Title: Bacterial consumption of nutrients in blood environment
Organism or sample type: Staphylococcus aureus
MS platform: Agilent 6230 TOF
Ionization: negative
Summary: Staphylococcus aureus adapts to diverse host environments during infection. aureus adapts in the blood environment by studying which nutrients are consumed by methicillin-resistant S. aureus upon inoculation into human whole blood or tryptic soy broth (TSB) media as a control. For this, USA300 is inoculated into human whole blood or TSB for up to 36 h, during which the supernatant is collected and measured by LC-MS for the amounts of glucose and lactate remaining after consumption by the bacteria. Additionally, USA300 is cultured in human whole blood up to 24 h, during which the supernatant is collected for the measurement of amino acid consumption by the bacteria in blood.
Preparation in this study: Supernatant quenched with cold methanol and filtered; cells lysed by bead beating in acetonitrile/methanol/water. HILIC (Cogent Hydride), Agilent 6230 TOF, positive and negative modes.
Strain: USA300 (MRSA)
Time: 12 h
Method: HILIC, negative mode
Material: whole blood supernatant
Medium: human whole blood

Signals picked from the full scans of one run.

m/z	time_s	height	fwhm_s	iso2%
425.159	80	1.4e4	12	-
116.034	80	1.3e4	13	-
145.019	80	9.4e3	7	-
138.017	80	8.6e3	8	-
354.138	81	2.5e4	10	-
496.306	81	1.9e4	18	-
218.966	82	2.7e4	6	-
327.078	82	2.2e4	8	-
412.144	82	1.5e4	5	-
201.965	82	1.5e4	11	-
388.974	82	1.1e4	6	-
666.378	82	9.3e3	9	-
408.129	83	3.2e4	4	-
290.873	83	3.0e4	5	-
130.041	83	2.9e4	4	-
288.875	83	2.8e4	4	-
409.139	83	2.7e4	8	-
588.369	83	2.1e4	5	-
289.101	83	2.0e4	4	-
280.069	83	1.9e4	6	-
432.141	83	1.7e4	5	-
405.153	83	1.6e4	4	-
322.104	83	1.4e4	13	-
652.362	83	1.2e4	10	-
305.073	83	1.0e4	6	-
613.451	83	8.2e3	6	-
259.934	83	7.6e3	5	-
204.088	84	3.2e4	11	-
209.807	84	3.2e4	10	-
201.096	84	2.8e4	10	-
418.129	84	2.7e4	5	-
207.810	84	2.6e4	10	-
290.092	84	2.5e4	4	-
184.019	84	2.4e4	4	-
168.020	84	2.3e4	14	-
309.028	84	2.3e4	4	-
498.292	84	2.2e4	6	-
324.094	84	2.0e4	6	-
264.740	84	1.9e4	7	-
270.736	84	1.9e4	8	-
